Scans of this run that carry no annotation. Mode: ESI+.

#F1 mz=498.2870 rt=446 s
116.070 / 10, 224.202 / 68, 225.205 / 7, 230.140 / 15, 252.197 / 100, 253.200 / 29, 344.207 / 58, 345.213 / 15, 346.209 / 7, 366.263 / 43, 367.269 / 14, 420.265 / 6, 480.327 / 7, 484.330 / 8

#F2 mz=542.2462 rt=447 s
270.180 / 5, 314.172 / 100, 315.174 / 14, 316.175 / 5, 426.243 / 5, 428.240 / 86, 429.245 / 17, 475.348 / 5, 482.252 / 6, 490.810 / 5, 498.354 / 5, 523.340 / 6, 540.290 / 5, 540.325 / 5

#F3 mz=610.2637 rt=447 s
308.146 / 74, 314.172 / 100, 330.205 / 33, 400.166 / 25, 428.237 / 69, 429.242 / 22, 444.272 / 25, 456.199 / 69, 457.209 / 22, 462.286 / 65, 463.284 / 23, 542.302 / 59, 543.305 / 30, 544.329 / 23

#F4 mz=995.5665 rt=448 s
212.144 / 6, 224.202 / 19, 252.198 / 31, 344.207 / 29, 345.213 / 12, 366.268 / 13, 498.343 / 100, 499.346 / 38, 500.342 / 10, 501.357 / 5, 506.304 / 5, 520.327 / 9, 542.300 / 10, 543.308 / 6

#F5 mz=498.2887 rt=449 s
116.071 / 5, 224.202 / 51, 225.204 / 6, 230.140 / 8, 252.197 / 100, 253.199 / 20, 270.206 / 4, 344.208 / 73, 345.211 / 13, 366.264 / 51, 367.267 / 10, 452.336 / 4

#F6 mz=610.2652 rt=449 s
194.078 / 27, 308.146 / 53, 314.171 / 75, 315.173 / 25, 330.203 / 61, 428.240 / 49, 444.273 / 29, 456.201 / 43, 462.285 / 50, 463.287 / 23, 542.305 / 100, 543.310 / 32, 592.325 / 20, 593.332 / 18

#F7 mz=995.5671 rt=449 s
224.201 / 10, 252.197 / 18, 253.203 / 5, 344.207 / 21, 345.209 / 5, 366.263 / 7, 498.344 / 100, 499.347 / 30, 500.352 / 5

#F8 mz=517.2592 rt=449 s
292.189 / 27, 406.258 / 100, 407.260 / 11, 498.342 / 5

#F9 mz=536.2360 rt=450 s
208.081 / 39, 233.145 / 33, 270.121 / 35, 292.171 / 45, 308.151 / 100, 314.207 / 49, 317.153 / 48, 326.161 / 98, 354.193 / 34, 406.245 / 53, 425.233 / 42, 440.233 / 35, 458.257 / 42, 534.331 / 49

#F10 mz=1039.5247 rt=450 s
314.172 / 12, 428.239 / 100, 429.242 / 23, 430.238 / 5, 520.323 / 19, 521.328 / 6, 542.307 / 50, 543.310 / 12, 544.315 / 4

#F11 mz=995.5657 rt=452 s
224.201 / 12, 252.197 / 19, 344.207 / 19, 345.210 / 4, 366.266 / 4, 498.344 / 100, 499.346 / 29, 500.347 / 7

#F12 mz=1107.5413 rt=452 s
428.237 / 22, 462.278 / 15, 498.328 / 18, 520.324 / 100, 521.333 / 17, 542.307 / 13, 610.340 / 58, 611.342 / 39, 612.330 / 13, 833.485 / 11, 889.499 / 12, 923.455 / 12, 948.546 / 10, 1062.597 / 10

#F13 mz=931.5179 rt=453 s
274.187 / 4, 406.252 / 19, 407.262 / 5, 413.306 / 4, 428.239 / 11, 434.279 / 4, 463.219 / 3, 499.340 / 5, 499.371 / 3, 520.323 / 100, 521.327 / 22, 522.326 / 6, 694.385 / 3, 806.398 / 3

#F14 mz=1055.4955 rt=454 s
314.163 / 18, 428.238 / 100, 429.244 / 12, 542.307 / 59, 558.280 / 14, 610.301 / 10, 713.415 / 12, 714.419 / 10, 719.418 / 16, 827.468 / 11, 833.490 / 49, 834.493 / 12, 947.557 / 29, 948.554 / 10

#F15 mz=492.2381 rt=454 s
202.099 / 5, 239.773 / 5, 350.171 / 6, 363.099 / 5, 366.268 / 5, 420.278 / 6, 425.117 / 5, 432.270 / 100, 433.274 / 35, 434.272 / 11, 484.197 / 5, 489.298 / 5, 489.359 / 8, 490.312 / 22

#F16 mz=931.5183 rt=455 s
107.083 / 5, 281.859 / 5, 369.198 / 5, 406.250 / 11, 407.257 / 7, 428.239 / 7, 434.286 / 7, 494.305 / 7, 498.333 / 7, 520.321 / 100, 521.325 / 39, 521.377 / 9, 610.288 / 6, 842.481 / 5

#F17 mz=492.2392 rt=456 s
191.178 / 4, 200.956 / 6, 250.107 / 5, 308.906 / 4, 328.221 / 4, 370.177 / 4, 374.265 / 6, 432.271 / 100, 433.272 / 45, 434.280 / 8, 434.316 / 5, 452.275 / 4, 471.757 / 5, 489.341 / 5

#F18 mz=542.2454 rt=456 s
98.070 / 8, 110.037 / 7, 136.109 / 7, 256.064 / 8, 314.169 / 100, 315.172 / 21, 410.255 / 8, 415.008 / 8, 427.240 / 21, 428.234 / 42, 429.239 / 11, 431.276 / 8, 434.297 / 9, 540.285 / 11

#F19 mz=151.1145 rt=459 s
49.018 / 7, 94.062 / 7, 105.072 / 8, 106.066 / 7, 108.077 / 10, 109.058 / 13, 120.079 / 36, 121.078 / 7, 125.113 / 7, 126.150 / 9, 134.097 / 29, 135.103 / 100, 136.109 / 14, 137.113 / 12

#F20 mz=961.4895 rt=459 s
158.960 / 11, 226.950 / 9, 386.887 / 8, 410.298 / 8, 421.106 / 7, 434.280 / 8, 492.189 / 7, 492.292 / 100, 492.390 / 8, 492.897 / 9, 493.292 / 36, 494.566 / 8, 520.307 / 8, 894.356 / 8

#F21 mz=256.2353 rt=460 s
102.094 / 83, 111.078 / 68, 141.088 / 80, 149.050 / 78, 151.093 / 69, 167.922 / 73, 189.096 / 64, 193.878 / 90, 196.248 / 71, 197.108 / 75, 205.143 / 100, 211.203 / 69, 213.928 / 64, 250.945 / 69

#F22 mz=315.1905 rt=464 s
135.090 / 65, 164.915 / 53, 165.088 / 100, 180.956 / 64, 189.096 / 57, 231.183 / 48, 254.161 / 64, 269.869 / 56, 275.900 / 53, 281.166 / 70, 286.152 / 48, 290.052 / 51, 313.235 / 85, 313.357 / 52

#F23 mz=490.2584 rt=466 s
177.073 / 55, 181.093 / 42, 188.102 / 40, 223.092 / 38, 239.057 / 32, 259.239 / 44, 266.137 / 72, 288.917 / 58, 344.034 / 38, 347.170 / 44, 379.236 / 36, 432.275 / 100, 442.848 / 42, 444.327 / 36

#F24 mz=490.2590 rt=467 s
169.085 / 37, 176.069 / 72, 187.107 / 33, 266.137 / 100, 267.136 / 79, 288.922 / 39, 306.202 / 32, 308.959 / 27, 356.922 / 30, 393.194 / 27, 398.180 / 31, 447.132 / 28, 488.310 / 40, 488.355 / 32

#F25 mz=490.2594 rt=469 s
169.082 / 88, 176.070 / 73, 179.112 / 51, 223.093 / 45, 264.120 / 57, 265.961 / 53, 266.136 / 100, 267.156 / 47, 288.919 / 97, 420.267 / 49, 424.184 / 52, 439.358 / 50, 465.173 / 47, 488.310 / 46

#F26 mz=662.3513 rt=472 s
283.275 / 27, 308.149 / 85, 332.950 / 26, 352.194 / 25, 408.201 / 38, 430.291 / 62, 434.288 / 61, 435.285 / 40, 436.282 / 32, 526.783 / 26, 544.364 / 31, 545.357 / 28, 562.371 / 100, 563.374 / 92

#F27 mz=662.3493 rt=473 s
297.170 / 22, 308.149 / 51, 309.123 / 30, 352.167 / 33, 408.194 / 98, 409.205 / 28, 430.284 / 70, 430.908 / 28, 434.290 / 70, 544.356 / 74, 545.392 / 25, 562.367 / 100, 563.374 / 70, 644.420 / 24

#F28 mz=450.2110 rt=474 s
243.858 / 69, 256.160 / 100, 312.133 / 69, 341.158 / 78, 343.241 / 67, 390.264 / 92, 395.371 / 83, 400.279 / 84, 400.925 / 78, 403.027 / 67, 438.762 / 70, 447.275 / 75, 447.347 / 92, 448.298 / 69

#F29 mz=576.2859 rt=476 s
160.041 / 29, 194.078 / 94, 286.095 / 30, 308.144 / 36, 324.146 / 44, 372.251 / 100, 373.250 / 30, 380.168 / 93, 390.257 / 40, 486.324 / 36, 504.326 / 59, 505.339 / 34, 542.858 / 42, 564.835 / 29

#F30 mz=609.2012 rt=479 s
133.092 / 54, 459.219 / 46, 477.235 / 54, 478.238 / 62, 516.235 / 66, 521.223 / 51, 522.229 / 46, 531.245 / 65, 542.317 / 57, 550.260 / 100, 551.261 / 57, 560.227 / 62, 591.255 / 62, 607.270 / 50

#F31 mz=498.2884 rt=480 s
220.938 / 14, 230.143 / 11, 251.046 / 12, 266.246 / 68, 294.242 / 54, 295.240 / 25, 302.159 / 100, 302.804 / 11, 303.160 / 33, 343.900 / 15, 408.314 / 21, 463.304 / 15, 479.402 / 15, 496.307 / 13

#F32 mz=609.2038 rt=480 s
356.212 / 67, 475.208 / 66, 476.222 / 83, 485.228 / 100, 503.248 / 64, 515.237 / 74, 518.228 / 74, 521.259 / 76, 531.242 / 76, 542.304 / 67, 543.321 / 74, 550.262 / 86, 559.237 / 64, 560.246 / 70

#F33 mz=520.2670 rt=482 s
107.089 / 8, 211.064 / 7, 230.110 / 7, 275.909 / 8, 324.137 / 7, 334.236 / 59, 335.236 / 13, 413.903 / 8, 448.302 / 100, 449.304 / 27, 485.354 / 7, 493.797 / 7, 504.389 / 9, 517.354 / 8

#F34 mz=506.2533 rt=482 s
192.943 / 12, 209.189 / 15, 271.108 / 13, 307.218 / 15, 307.251 / 13, 328.226 / 26, 388.925 / 13, 393.154 / 13, 446.285 / 38, 447.288 / 32, 449.006 / 12, 466.547 / 13, 503.665 / 13, 504.271 / 100

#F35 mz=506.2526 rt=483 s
128.952 / 17, 146.133 / 17, 177.117 / 19, 209.198 / 17, 216.919 / 19, 300.975 / 18, 404.801 / 18, 418.254 / 16, 437.241 / 16, 443.315 / 22, 446.282 / 100, 447.289 / 25, 503.314 / 18, 504.276 / 83

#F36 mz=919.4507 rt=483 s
294.941 / 33, 326.098 / 31, 356.172 / 34, 493.284 / 33, 577.863 / 35, 665.421 / 44, 679.962 / 42, 727.457 / 61, 728.450 / 57, 782.841 / 32, 789.418 / 31, 807.436 / 100, 808.426 / 34, 913.761 / 34

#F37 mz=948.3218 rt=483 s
278.253 / 38, 313.279 / 36, 314.283 / 44, 673.277 / 55, 701.694 / 37, 816.375 / 42, 848.343 / 52, 889.412 / 54, 904.399 / 43, 916.390 / 37, 930.401 / 100, 931.417 / 40, 932.604 / 36, 943.548 / 66

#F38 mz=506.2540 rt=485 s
278.220 / 11, 306.207 / 21, 346.230 / 16, 379.936 / 16, 418.253 / 16, 419.255 / 17, 444.331 / 11, 446.285 / 100, 447.288 / 34, 448.295 / 19, 503.354 / 17, 503.809 / 12, 504.275 / 33, 504.374 / 15

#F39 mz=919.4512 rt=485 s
169.032 / 38, 276.093 / 38, 323.055 / 46, 655.333 / 38, 727.459 / 100, 728.452 / 83, 729.447 / 42, 789.417 / 46, 789.981 / 54, 790.420 / 51, 807.423 / 77, 808.415 / 49, 846.815 / 42, 853.473 / 54

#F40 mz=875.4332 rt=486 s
118.870 / 44, 140.073 / 34, 175.097 / 44, 243.943 / 32, 265.956 / 51, 427.843 / 31, 587.119 / 31, 683.427 / 100, 684.439 / 44, 745.379 / 53, 763.403 / 69, 804.845 / 34, 820.527 / 32, 854.555 / 41

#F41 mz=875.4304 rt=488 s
158.959 / 38, 226.952 / 46, 265.962 / 42, 411.137 / 36, 460.817 / 35, 599.501 / 38, 622.409 / 66, 683.433 / 100, 684.443 / 39, 745.386 / 59, 746.390 / 55, 763.397 / 95, 764.393 / 35, 765.413 / 39

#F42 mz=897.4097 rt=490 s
158.964 / 31, 189.071 / 30, 200.953 / 28, 226.948 / 100, 242.929 / 29, 265.989 / 32, 355.098 / 32, 368.277 / 28, 413.153 / 31, 518.597 / 30, 610.311 / 31, 758.785 / 30, 802.275 / 31, 895.585 / 47

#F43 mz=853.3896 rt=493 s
125.003 / 53, 135.116 / 52, 147.081 / 72, 149.091 / 52, 155.072 / 63, 226.948 / 53, 237.142 / 54, 382.810 / 52, 407.245 / 53, 474.954 / 59, 501.210 / 55, 586.420 / 63, 741.395 / 69, 851.594 / 100

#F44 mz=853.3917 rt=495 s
226.949 / 91, 241.105 / 44, 243.953 / 53, 265.966 / 45, 281.087 / 45, 393.334 / 48, 417.154 / 44, 434.283 / 69, 566.928 / 53, 768.366 / 45, 820.243 / 45, 832.798 / 61, 842.431 / 48, 851.591 / 100

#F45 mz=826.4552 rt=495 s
111.044 / 25, 169.026 / 35, 200.956 / 25, 235.134 / 25, 294.940 / 25, 386.134 / 23, 431.014 / 25, 577.379 / 27, 639.406 / 100, 640.401 / 29, 719.377 / 58, 809.530 / 68, 823.566 / 29, 824.559 / 27

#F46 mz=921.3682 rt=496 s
226.953 / 21, 242.931 / 16, 301.917 / 12, 455.121 / 13, 455.244 / 11, 565.981 / 11, 712.378 / 11, 727.446 / 17, 783.256 / 11, 830.468 / 14, 853.479 / 100, 854.483 / 26, 855.471 / 16, 919.555 / 73

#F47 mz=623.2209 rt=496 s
139.175 / 33, 485.233 / 84, 503.247 / 85, 505.246 / 49, 515.250 / 58, 526.263 / 46, 531.237 / 100, 532.246 / 60, 550.253 / 62, 551.254 / 48, 553.301 / 36, 559.234 / 66, 606.282 / 73, 621.418 / 46

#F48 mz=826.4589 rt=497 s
163.115 / 29, 226.949 / 30, 247.198 / 45, 301.112 / 30, 377.891 / 30, 577.367 / 47, 639.408 / 100, 645.776 / 31, 685.465 / 32, 701.349 / 38, 701.377 / 39, 719.372 / 99, 809.519 / 83, 810.528 / 35

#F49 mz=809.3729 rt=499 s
209.124 / 46, 221.122 / 46, 226.952 / 46, 237.151 / 46, 247.205 / 100, 305.170 / 44, 424.888 / 49, 650.506 / 46, 697.326 / 46, 698.321 / 54, 759.394 / 44, 806.429 / 55, 807.463 / 46, 807.509 / 71

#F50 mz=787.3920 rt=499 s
125.010 / 17, 227.946 / 12, 516.910 / 12, 533.336 / 19, 534.379 / 13, 595.381 / 100, 596.386 / 53, 597.381 / 13, 641.947 / 12, 657.324 / 19, 675.348 / 51, 676.346 / 43, 677.350 / 19, 766.496 / 15

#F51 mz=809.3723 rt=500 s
125.005 / 100, 135.003 / 48, 158.961 / 53, 396.289 / 47, 448.292 / 68, 553.251 / 73, 571.235 / 55, 697.337 / 62, 697.388 / 63, 723.374 / 56, 731.776 / 50, 735.845 / 49, 776.225 / 47, 807.555 / 59

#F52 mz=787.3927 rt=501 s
315.227 / 9, 449.314 / 7, 533.345 / 17, 534.356 / 14, 559.400 / 7, 578.381 / 13, 595.388 / 100, 596.381 / 26, 597.021 / 8, 597.378 / 10, 657.343 / 12, 658.343 / 11, 675.346 / 38, 676.364 / 13

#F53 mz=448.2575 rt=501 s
119.086 / 100, 133.093 / 91, 156.137 / 78, 165.048 / 70, 169.088 / 83, 187.173 / 81, 242.924 / 72, 259.083 / 64, 260.198 / 64, 306.194 / 67, 307.207 / 64, 396.697 / 69, 412.371 / 77, 432.354 / 66

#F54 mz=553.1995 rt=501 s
120.089 / 32, 142.939 / 41, 189.086 / 33, 252.193 / 33, 329.247 / 34, 330.903 / 32, 351.861 / 36, 363.206 / 31, 409.072 / 34, 419.187 / 39, 478.349 / 32, 550.343 / 32, 550.641 / 32, 551.361 / 100

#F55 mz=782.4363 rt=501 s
147.156 / 23, 257.079 / 29, 341.055 / 25, 448.315 / 25, 453.338 / 27, 501.858 / 24, 533.344 / 38, 595.381 / 91, 651.266 / 23, 675.346 / 100, 765.493 / 79, 766.484 / 30, 767.487 / 32, 780.599 / 24

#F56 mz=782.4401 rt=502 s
166.106 / 19, 213.051 / 19, 247.088 / 20, 247.209 / 22, 272.983 / 19, 527.245 / 26, 533.340 / 33, 542.398 / 16, 595.379 / 100, 675.341 / 22, 765.492 / 40, 766.474 / 27, 766.515 / 24, 767.475 / 18

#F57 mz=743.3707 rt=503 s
226.948 / 51, 315.227 / 40, 419.198 / 37, 489.306 / 42, 500.153 / 34, 544.833 / 36, 551.353 / 100, 552.363 / 43, 613.309 / 38, 631.322 / 82, 632.315 / 43, 673.813 / 38, 678.920 / 36, 741.452 / 45

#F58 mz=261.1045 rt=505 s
149.095 / 47, 204.999 / 51, 219.112 / 50, 219.147 / 40, 219.896 / 50, 221.075 / 48, 245.227 / 56, 246.153 / 41, 258.219 / 43, 259.083 / 57, 259.122 / 100, 259.177 / 51

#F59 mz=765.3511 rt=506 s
124.999 / 96, 169.023 / 65, 216.923 / 54, 247.225 / 53, 255.985 / 52, 257.081 / 100, 288.927 / 95, 350.887 / 55, 430.910 / 86, 435.235 / 52, 551.355 / 50, 654.355 / 60, 679.287 / 79, 763.503 / 68

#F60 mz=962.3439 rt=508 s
200.951 / 63, 225.152 / 67, 344.872 / 67, 422.950 / 62, 495.253 / 63, 598.948 / 94, 629.272 / 87, 861.389 / 78, 862.398 / 67, 863.361 / 100, 875.140 / 67, 898.501 / 65, 900.453 / 70, 945.448 / 86

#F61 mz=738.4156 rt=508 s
169.022 / 36, 247.202 / 24, 334.190 / 24, 489.308 / 35, 533.347 / 25, 551.349 / 100, 553.842 / 21, 569.273 / 22, 612.890 / 21, 613.302 / 32, 631.325 / 65, 721.464 / 62, 722.468 / 41, 723.460 / 23

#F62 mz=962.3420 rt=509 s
209.050 / 51, 519.913 / 62, 600.883 / 57, 603.446 / 50, 618.425 / 55, 641.791 / 51, 673.292 / 55, 747.317 / 100, 810.452 / 56, 827.420 / 55, 862.336 / 73, 913.755 / 59, 930.393 / 59, 960.607 / 54

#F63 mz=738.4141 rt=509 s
125.000 / 64, 287.200 / 29, 288.925 / 29, 291.243 / 39, 489.316 / 78, 551.354 / 100, 552.351 / 30, 613.309 / 31, 630.281 / 29, 631.328 / 69, 657.348 / 31, 721.466 / 99, 722.463 / 75, 725.912 / 32

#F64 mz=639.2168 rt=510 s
337.023 / 18, 465.229 / 17, 466.244 / 28, 493.255 / 18, 494.296 / 19, 521.257 / 21, 525.182 / 18, 538.256 / 44, 539.265 / 21, 547.234 / 32, 565.249 / 43, 566.235 / 17, 637.266 / 41, 637.300 / 100

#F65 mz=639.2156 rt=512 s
451.216 / 59, 452.226 / 24, 466.238 / 40, 494.267 / 24, 503.244 / 32, 504.247 / 23, 506.228 / 34, 521.252 / 31, 522.263 / 22, 523.242 / 34, 538.251 / 58, 539.258 / 24, 565.244 / 36, 637.274 / 100

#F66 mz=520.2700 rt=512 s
133.105 / 74, 175.039 / 54, 251.114 / 66, 299.064 / 57, 302.137 / 69, 387.025 / 100, 421.284 / 69, 451.223 / 57, 481.335 / 66, 489.264 / 78, 490.356 / 57, 492.300 / 92, 517.277 / 55, 517.351 / 65

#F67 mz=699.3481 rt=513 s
226.947 / 33, 424.894 / 29, 430.915 / 19, 445.299 / 36, 498.900 / 20, 507.332 / 74, 508.332 / 66, 509.341 / 16, 569.280 / 14, 570.299 / 20, 587.292 / 100, 588.296 / 26, 589.310 / 21, 678.457 / 15

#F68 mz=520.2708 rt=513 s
155.067 / 31, 234.119 / 31, 252.181 / 39, 306.207 / 37, 307.203 / 42, 406.258 / 37, 449.147 / 31, 462.527 / 39, 483.840 / 35, 492.292 / 35, 493.295 / 38, 517.322 / 39, 517.825 / 34, 518.343 / 100

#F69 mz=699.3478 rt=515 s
226.955 / 10, 321.151 / 7, 424.890 / 14, 430.915 / 15, 445.291 / 30, 446.297 / 11, 476.399 / 7, 507.329 / 100, 508.330 / 44, 525.275 / 9, 569.281 / 7, 570.281 / 8, 587.295 / 85, 588.298 / 34

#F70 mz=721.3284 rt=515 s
133.089 / 46, 158.117 / 38, 226.951 / 100, 249.154 / 39, 254.061 / 46, 507.325 / 63, 574.161 / 40, 609.288 / 70, 610.335 / 42, 635.280 / 45, 643.473 / 42, 652.315 / 44, 719.384 / 56, 719.435 / 53

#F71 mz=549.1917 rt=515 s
201.138 / 46, 257.195 / 46, 287.147 / 43, 347.921 / 45, 434.233 / 48, 437.241 / 67, 438.235 / 51, 449.244 / 42, 477.229 / 46, 487.366 / 44, 518.335 / 44, 521.254 / 100, 522.248 / 61, 546.311 / 43

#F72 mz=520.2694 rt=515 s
107.969 / 55, 160.995 / 45, 205.083 / 46, 247.862 / 50, 288.068 / 48, 306.198 / 51, 371.164 / 57, 405.837 / 60, 406.268 / 69, 420.280 / 54, 502.382 / 48, 517.844 / 48, 518.170 / 57, 518.351 / 100

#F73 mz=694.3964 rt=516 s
121.064 / 18, 174.069 / 18, 175.964 / 19, 389.257 / 19, 394.862 / 18, 401.257 / 18, 445.289 / 30, 473.802 / 19, 507.333 / 91, 565.303 / 20, 587.294 / 100, 677.437 / 89, 678.448 / 20, 679.460 / 39

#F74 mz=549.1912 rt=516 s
128.067 / 30, 301.157 / 35, 405.165 / 31, 416.919 / 40, 421.277 / 31, 461.250 / 28, 476.273 / 31, 492.214 / 31, 506.225 / 38, 518.362 / 31, 521.255 / 100, 522.251 / 53, 535.758 / 31, 547.379 / 36

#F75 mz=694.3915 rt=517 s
158.969 / 25, 165.093 / 14, 209.108 / 14, 246.074 / 14, 292.237 / 13, 302.976 / 13, 445.290 / 32, 507.327 / 100, 565.327 / 23, 587.298 / 100, 677.436 / 48, 678.445 / 33, 679.439 / 23, 690.806 / 14

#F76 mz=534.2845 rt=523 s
131.161 / 52, 215.126 / 91, 248.096 / 60, 257.089 / 72, 292.185 / 100, 308.803 / 56, 360.199 / 55, 392.214 / 54, 399.214 / 53, 406.256 / 98, 500.274 / 60, 517.259 / 55, 527.687 / 56, 532.352 / 87

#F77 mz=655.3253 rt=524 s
200.104 / 6, 395.158 / 6, 401.266 / 21, 402.274 / 8, 415.249 / 7, 445.290 / 8, 463.303 / 84, 464.306 / 36, 465.304 / 11, 525.256 / 12, 541.802 / 8, 543.268 / 100, 544.267 / 19, 636.436 / 8

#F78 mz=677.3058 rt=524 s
125.000 / 24, 225.028 / 21, 292.903 / 21, 385.403 / 22, 413.166 / 24, 463.299 / 29, 464.301 / 33, 565.248 / 100, 565.315 / 59, 566.262 / 49, 566.304 / 26, 569.274 / 21, 592.263 / 22, 598.414 / 21

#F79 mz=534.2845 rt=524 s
91.049 / 35, 105.076 / 39, 119.085 / 58, 226.043 / 34, 279.851 / 33, 284.298 / 34, 292.189 / 88, 407.273 / 35, 449.425 / 100, 464.270 / 40, 474.230 / 40, 531.337 / 35, 531.383 / 69, 532.380 / 73

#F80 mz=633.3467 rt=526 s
65.996 / 13, 121.065 / 12, 125.002 / 33, 147.080 / 13, 247.208 / 14, 248.227 / 11, 301.210 / 11, 362.919 / 20, 395.147 / 42, 430.919 / 10, 498.896 / 13, 521.291 / 100, 522.289 / 31, 633.351 / 38

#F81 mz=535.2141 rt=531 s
419.172 / 20, 433.203 / 27, 434.253 / 21, 435.252 / 54, 446.237 / 36, 447.217 / 59, 463.286 / 20, 474.245 / 25, 506.237 / 38, 507.273 / 65, 508.277 / 33, 532.359 / 32, 533.254 / 100, 533.447 / 24

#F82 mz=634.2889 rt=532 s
57.042 / 30, 124.998 / 41, 165.087 / 52, 226.950 / 45, 268.091 / 28, 395.142 / 40, 419.277 / 41, 430.903 / 48, 503.212 / 27, 521.220 / 63, 521.282 / 100, 522.234 / 24, 607.466 / 27, 631.324 / 30

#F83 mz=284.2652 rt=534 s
149.132 / 85, 185.146 / 64, 194.126 / 79, 200.199 / 100, 217.126 / 67, 248.137 / 62, 267.128 / 53, 277.953 / 61, 282.208 / 76, 282.285 / 55

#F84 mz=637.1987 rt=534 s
491.204 / 28, 492.209 / 47, 492.240 / 27, 501.222 / 53, 504.213 / 29, 519.238 / 63, 521.281 / 37, 522.282 / 28, 536.239 / 73, 537.243 / 89, 563.231 / 27, 565.268 / 58, 633.354 / 100, 634.351 / 70

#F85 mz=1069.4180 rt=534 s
394.928 / 6, 533.249 / 31, 534.257 / 28, 534.776 / 12, 535.269 / 100, 535.405 / 6, 536.274 / 57, 537.270 / 12, 579.230 / 7, 633.345 / 7, 687.225 / 6, 703.325 / 7, 774.819 / 6, 836.106 / 8

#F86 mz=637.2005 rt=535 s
430.927 / 30, 477.230 / 21, 491.214 / 41, 501.224 / 61, 519.234 / 100, 520.239 / 25, 521.236 / 26, 522.300 / 20, 536.238 / 62, 537.245 / 47, 633.340 / 44, 634.347 / 74, 634.426 / 37, 635.351 / 29

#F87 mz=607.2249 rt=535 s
121.059 / 13, 130.963 / 9, 191.012 / 8, 206.995 / 8, 221.146 / 8, 382.821 / 10, 401.268 / 11, 406.256 / 9, 407.256 / 8, 419.275 / 100, 420.276 / 8, 499.243 / 70, 533.253 / 19, 536.283 / 9

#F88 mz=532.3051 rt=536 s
419.218 / 11, 433.199 / 30, 434.242 / 19, 435.255 / 54, 436.254 / 12, 447.215 / 55, 448.223 / 12, 448.258 / 16, 461.229 / 12, 463.286 / 14, 489.263 / 11, 506.231 / 23, 507.275 / 100, 508.279 / 18

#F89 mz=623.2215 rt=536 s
119.963 / 17, 189.166 / 15, 353.935 / 16, 407.243 / 17, 435.219 / 28, 449.238 / 22, 477.225 / 22, 489.144 / 17, 521.221 / 19, 536.256 / 15, 550.257 / 100, 551.259 / 47, 595.242 / 16, 605.270 / 16

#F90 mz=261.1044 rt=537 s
259.080 / 86, 259.281 / 100

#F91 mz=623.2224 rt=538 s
435.220 / 14, 463.218 / 15, 472.870 / 9, 476.236 / 9, 477.232 / 35, 478.238 / 17, 533.269 / 9, 536.237 / 19, 550.259 / 100, 551.263 / 40, 552.264 / 12, 559.367 / 15, 595.252 / 11, 621.259 / 9

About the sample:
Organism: Cyanobacteria
Mass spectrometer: maXis
Preparation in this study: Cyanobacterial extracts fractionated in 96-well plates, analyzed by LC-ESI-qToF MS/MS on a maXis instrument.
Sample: method: LC-ESI-qToF MS/MS, maXis
Data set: Cyanobacteria
